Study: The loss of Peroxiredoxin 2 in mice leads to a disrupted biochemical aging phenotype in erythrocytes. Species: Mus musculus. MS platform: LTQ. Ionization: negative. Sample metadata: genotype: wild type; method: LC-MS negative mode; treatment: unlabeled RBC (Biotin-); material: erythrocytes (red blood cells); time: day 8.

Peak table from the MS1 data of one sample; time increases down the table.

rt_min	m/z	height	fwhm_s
0.63	252.6	1.1e4	2
0.63	114.4	6.9e3	3
0.63	425.6	5.7e3	2
0.63	662.6	4.1e3	4
0.63	649.7	3.5e3	4
0.63	548.9	3.1e3	2
0.63	363.9	2.9e3	2
0.63	452.8	2.4e3	3
0.63	499.8	2.4e3	3
0.63	373.5	2.1e3	3
0.63	156.1	1.3e3	2
0.63	341.8	1.5e4	3
0.63	522.0	3.1e3	2
0.63	539.7	2.9e3	2
0.63	531.9	2.0e3	2
0.63	658.0	1.4e3	3
0.63	809.5	1.2e3	2
0.63	922.3	1.1e3	3
0.64	160.1	9.7e3	3
0.64	341.0	7.2e3	3
0.64	258.1	4.7e3	2
0.64	287.8	2.7e3	3
0.64	210.0	2.5e3	4
0.64	224.3	2.2e3	2
0.64	336.0	2.2e3	2
0.64	677.4	2.0e3	3
0.65	229.1	8.6e3	5
0.65	169.0	8.0e3	3
0.65	491.0	5.3e3	3
0.65	238.0	5.0e3	4
0.65	300.2	4.4e3	1
0.65	293.9	4.1e3	4
0.65	322.1	3.0e3	2
0.65	366.0	2.9e3	2
0.65	399.0	1.8e3	3
0.65	375.1	1.6e3	3
0.65	757.1	1.2e3	4
0.65	170.1	1.2e4	2
0.65	148.1	9.7e3	4
0.65	250.2	3.6e3	2
0.66	190.1	9.4e3	1
0.66	110.1	6.9e3	1
0.66	620.9	4.4e3	1
0.66	324.9	4.1e3	3
0.67	208.0	1.1e4	1
0.67	248.7	8.2e3	3
0.68	278.7	1.6e4	2
0.68	310.8	1.5e4	2
0.68	227.0	1.3e4	2
0.68	438.6	1.3e4	2
0.68	532.5	1.3e4	3
0.68	342.8	1.3e4	4
0.68	560.6	1.1e4	4
0.68	379.8	1.1e4	3
0.68	181.0	9.8e3	2
0.68	595.2	1.5e4	5
0.68	619.4	1.5e4	5
0.68	609.6	1.5e4	5
0.68	420.7	1.4e4	3
0.68	378.5	1.4e4	3
0.68	547.6	1.4e4	5
0.68	317.9	1.3e4	3
0.68	726.3	1.3e4	2
0.68	584.6	1.2e4	2
0.68	496.1	1.2e4	2
0.68	503.6	1.0e4	1
0.68	501.9	9.7e3	4
0.68	623.7	9.6e3	3
0.68	402.7	9.1e3	2
0.69	712.2	1.6e4	4
0.69	670.2	1.5e4	2
0.69	707.4	1.5e4	3
0.69	390.7	1.5e4	2
0.69	749.8	1.5e4	4
0.69	619.9	1.5e4	6
0.69	538.6	1.5e4	4
0.69	622.3	1.5e4	3
0.69	705.3	1.4e4	3
0.69	725.6	1.4e4	3
0.69	692.1	1.4e4	3
0.69	884.3	1.4e4	2
0.69	786.1	1.4e4	4
0.69	479.6	1.4e4	2
0.69	558.8	1.3e4	4
0.69	749.1	1.2e4	2
0.69	735.4	1.2e4	3
0.69	723.2	1.2e4	4
0.69	435.8	1.2e4	5
0.69	437.4	1.2e4	2
0.69	716.2	1.2e4	4
0.69	330.7	1.1e4	5
0.69	406.7	1.1e4	7
0.69	312.2	1.1e4	4
0.69	658.4	1.0e4	4
0.69	473.3	9.7e3	3
0.69	866.0	9.4e3	3
0.69	131.2	9.3e3	4
0.70	531.8	1.6e4	5
0.70	586.9	1.5e4	3
0.70	637.0	1.5e4	3
0.70	294.8	1.4e4	2
0.70	345.9	1.4e4	3
0.70	561.8	1.4e4	5
0.70	408.8	1.3e4	5
0.70	526.6	1.3e4	4
0.70	710.0	1.3e4	2
0.70	384.8	1.3e4	5
0.70	754.0	1.3e4	2
0.70	256.3	1.3e4	4
0.70	743.7	1.2e4	4
0.70	777.2	1.2e4	4
0.70	829.6	1.1e4	4
0.70	851.1	1.1e4	3
0.70	846.1	1.1e4	4
0.70	862.9	1.0e4	4
0.70	782.3	1.0e4	5
0.70	817.6	9.8e3	4
0.70	309.9	9.6e3	5
0.70	783.1	9.4e3	5
0.70	116.2	9.3e3	5
0.70	823.6	1.6e4	3
0.70	755.9	1.6e4	3
0.70	676.3	1.5e4	5
0.70	794.4	1.5e4	4
0.70	775.9	1.5e4	4
0.70	774.8	1.4e4	5
0.70	718.2	1.4e4	3
0.70	847.5	1.4e4	5
0.70	574.5	1.3e4	5
0.70	861.3	1.3e4	4
0.70	755.0	1.3e4	4
0.70	218.2	1.3e4	2
0.70	561.0	1.3e4	3
0.70	323.2	1.2e4	5
0.70	695.8	1.2e4	3
0.70	429.5	1.2e4	3
0.70	828.3	1.2e4	4
0.70	733.6	1.2e4	5
0.70	871.4	1.1e4	3
0.70	278.2	1.0e4	3
0.70	811.4	1.0e4	3
0.70	397.5	9.7e3	6
0.70	734.4	9.1e3	3
0.70	748.0	9.0e3	3
0.71	368.0	1.5e4	5
0.71	590.8	1.4e4	3
0.71	579.3	1.4e4	3
0.71	732.0	1.4e4	4
0.71	335.7	1.4e4	2
0.71	307.0	1.4e4	4
0.71	809.9	1.4e4	5
0.71	710.7	1.3e4	4
0.71	779.0	1.3e4	3
0.71	765.8	1.3e4	3
0.71	291.1	1.3e4	5
0.71	558.1	1.3e4	3
0.71	394.0	1.3e4	3
0.71	398.1	1.2e4	5
0.71	890.5	1.2e4	3
0.71	562.7	1.2e4	5
0.71	839.0	1.2e4	3
0.71	766.8	1.1e4	4
0.71	519.0	1.1e4	3
0.71	707.0	1.1e4	3
0.71	724.4	1.1e4	3
0.71	924.6	1.1e4	3
0.71	779.6	1.0e4	4
0.71	589.2	9.9e3	2
0.71	175.0	9.1e3	6
0.71	337.8	8.2e3	3
0.72	556.1	1.5e4	2
0.72	506.8	1.5e4	5
0.72	756.6	1.5e4	3
0.72	167.1	1.4e4	6
0.72	690.7	1.4e4	3
0.72	842.9	1.3e4	5
0.72	708.9	1.3e4	2
0.72	471.7	1.2e4	3
0.72	835.2	1.2e4	3
0.72	352.9	1.1e4	7
0.72	821.5	8.6e3	2
0.72	737.4	1.5e4	4
0.72	789.8	1.4e4	5
0.72	413.0	1.2e4	3
0.72	762.1	1.2e4	3
0.72	214.2	1.2e4	20
0.72	714.1	1.1e4	3
0.72	376.0	9.6e3	2
0.72	869.4	8.5e3	3
0.72	473.7	7.7e3	3
0.72	321.9	5.3e3	2
0.73	103.2	1.4e4	27
0.73	585.2	1.3e4	2
0.73	381.8	1.3e4	2
0.73	162.1	1.2e4	6
0.73	359.9	8.3e3	3
0.73	283.4	7.6e3	7
0.74	174.1	1.3e4	6
0.74	391.1	1.1e4	2
0.74	321.1	6.9e3	3
0.75	205.1	3.7e3	5
0.75	249.1	9.3e3	2
0.75	109.1	7.9e3	39
0.75	319.6	7.4e3	18
0.75	155.1	6.7e3	4
0.75	357.0	5.0e3	3
0.75	419.8	2.7e3	3
0.76	530.7	9.7e3	3
0.76	514.8	8.8e3	2
0.76	304.0	6.4e3	3
0.76	377.1	5.9e3	3
0.76	320.3	3.9e3	1
0.76	216.1	2.2e3	2
0.76	442.0	2.0e3	2
0.77	220.1	1.4e4	3
0.77	338.1	1.4e4	3
0.77	479.7	1.3e4	2
0.77	650.7	7.7e3	2
0.77	148.3	7.5e3	5
0.77	131.2	7.2e3	14
0.77	464.9	6.5e3	2
0.77	211.1	5.8e3	6
0.77	364.0	4.9e3	2
0.77	415.9	4.4e3	3
0.77	438.9	4.2e3	2
0.77	401.0	4.1e3	3
0.77	501.9	4.0e3	2
0.77	215.1	3.6e3	3
0.77	238.0	3.1e3	2
0.77	529.1	2.9e3	2
0.77	235.0	2.7e3	3
0.77	316.0	2.4e3	1
0.77	110.2	1.6e3	5
0.77	341.9	9.7e3	3
0.77	661.6	7.2e3	2
0.77	192.1	4.4e3	5
0.77	495.6	3.2e3	2
0.77	259.3	2.7e3	6
0.77	400.0	2.6e3	2
0.77	295.3	2.3e3	5
0.77	383.1	1.5e3	4
0.77	538.9	1.4e3	3
0.78	227.2	9.4e3	5
0.78	176.1	5.5e3	2
0.78	403.8	4.9e3	3
0.78	102.2	4.9e3	16
0.78	715.8	3.6e3	1
0.78	140.1	3.6e3	9
0.78	111.1	3.1e3	6
0.78	194.2	2.9e3	4
0.78	655.1	1.5e3	2
0.79	164.1	7.4e3	7
0.79	203.1	3.5e3	6
0.79	481.1	2.0e3	2
0.79	378.2	1.9e3	3
0.79	235.9	1.6e3	4
0.79	539.8	1.5e3	2
0.79	788.9	1.1e3	3
0.79	652.9	8.9e3	2
0.79	368.1	7.0e3	3
0.79	212.2	5.8e3	4
0.79	448.5	4.1e3	3
0.79	692.7	1.7e3	4
0.79	691.1	1.4e3	3
0.79	486.9	1.2e3	2
0.80	207.2	1.1e4	5
0.80	384.0	4.5e3	2
0.80	381.8	4.2e3	3
0.80	435.5	2.5e3	2
0.80	543.2	1.3e3	2
0.80	519.8	1.2e3	3
0.80	535.4	1.2e3	4
0.80	510.7	1.1e3	2
0.81	534.1	1.6e3	3
0.81	596.7	1.5e3	3
0.82	574.9	8.6e3	2
0.82	243.1	4.9e3	4
0.82	534.9	4.2e3	3
0.82	330.8	3.2e3	2
0.82	316.6	2.6e3	2
0.82	274.7	2.5e3	3
0.82	411.7	1.7e3	3
0.82	298.4	1.7e3	2
0.82	360.8	1.4e3	2
0.82	497.0	1.3e3	2
0.82	324.1	1.3e3	5
0.82	803.9	1.2e3	2
0.82	273.8	1.4e4	3
0.82	264.0	1.1e4	3
0.82	141.2	6.4e3	19
0.82	244.1	6.0e3	4
0.82	276.0	4.5e3	3
0.82	311.2	4.4e3	3
0.82	327.1	3.8e3	4
0.82	495.0	3.6e3	2
0.82	266.0	3.6e3	3
0.82	246.2	3.1e3	5
0.82	478.9	3.0e3	4
0.82	685.9	2.4e3	3
0.82	534.7	2.2e3	3
0.82	325.1	1.9e3	8
0.82	289.2	1.8e3	4
0.82	303.2	1.6e3	5
0.82	473.4	1.5e3	4
0.82	386.1	1.1e3	3
0.83	363.5	1.9e3	4
0.83	414.9	1.8e3	3
0.84	315.1	1.2e3	3
0.85	267.1	2.7e3	3
0.87	272.8	1.6e3	5
0.88	244.7	3.8e3	5
0.88	344.3	2.6e3	5
0.88	142.2	2.4e3	14
0.90	293.3	1.4e3	3
0.90	544.9	1.3e3	4
0.90	206.4	2.0e3	3
0.91	643.1	3.1e3	4
0.91	358.0	1.8e3	2
0.92	116.2	7.5e3	6
0.92	543.8	2.8e3	7
0.92	316.3	1.7e3	3
0.93	296.1	2.3e3	4
0.93	300.1	1.2e3	6
0.93	363.4	1.7e3	3
0.93	410.0	1.4e3	2
0.94	202.0	6.0e3	3
0.94	364.1	2.7e3	5
0.94	466.9	2.4e3	2
0.94	322.0	1.5e3	7
0.94	450.8	1.2e3	4
0.95	248.0	5.8e3	3
0.95	466.5	4.2e3	4
0.95	196.1	3.0e3	3
0.95	204.1	2.1e3	5
0.95	238.0	1.7e3	3
0.95	237.1	1.5e3	4
0.95	536.1	1.5e3	2
0.95	348.9	1.3e3	4
0.95	379.2	1.1e3	1
0.96	347.8	2.5e3	3
0.96	235.0	2.0e3	3
0.96	357.7	1.8e3	6
0.96	275.4	1.7e3	4
0.96	299.4	1.4e3	5
0.96	242.3	1.3e3	7
0.96	268.6	1.2e3	5
0.97	224.1	2.5e3	3
0.98	226.1	1.6e3	7
0.99	267.1	2.0e3	8
0.99	195.1	3.8e3	5
1.00	804.1	1.8e3	2
1.01	300.7	1.7e3	8
1.02	252.3	1.4e3	11
1.02	327.9	1.2e3	4
1.03	234.4	1.2e3	2
1.03	313.0	1.1e3	4
1.04	244.9	4.5e3	4
1.05	200.2	2.6e3	8
1.05	434.1	1.9e3	3
1.05	270.2	1.3e3	6
1.05	321.1	1.3e3	2
1.05	201.1	4.8e3	6
1.06	338.5	3.1e3	9
1.07	285.4	1.5e3	3
1.08	298.4	1.2e3	13
1.08	315.0	1.1e3	10
1.09	224.1	3.9e3	3
1.09	239.0	2.1e3	4
1.10	302.2	3.0e3	3
1.10	198.0	2.8e3	6
1.10	337.5	1.8e3	3
1.10	514.9	1.5e3	2
1.10	336.5	1.3e3	1
1.11	212.5	1.4e4	3
1.11	167.1	6.9e3	4
1.11	144.3	5.5e3	30
1.11	210.1	2.0e3	5
1.11	216.2	1.8e3	15
1.11	265.0	1.7e3	8
1.11	302.9	1.2e4	2
1.11	196.9	9.9e3	3
1.11	338.1	4.4e3	5
1.11	325.2	2.2e3	3
1.11	339.3	1.8e3	4
1.12	148.2	9.6e3	3
1.12	662.9	3.8e3	2
1.12	196.2	3.1e3	5
1.12	251.0	2.1e3	5
1.12	326.1	1.5e3	2
1.12	333.5	1.5e3	3
1.13	280.4	2.4e3	11
1.13	338.9	2.2e3	6
1.14	235.1	2.0e3	5
1.14	258.3	1.6e3	4
1.15	244.2	3.1e3	4
1.15	422.9	2.6e3	3
1.17	311.0	1.4e3	3
1.17	312.7	1.2e3	7
1.17	229.1	3.9e3	7
1.19	330.5	1.7e3	14
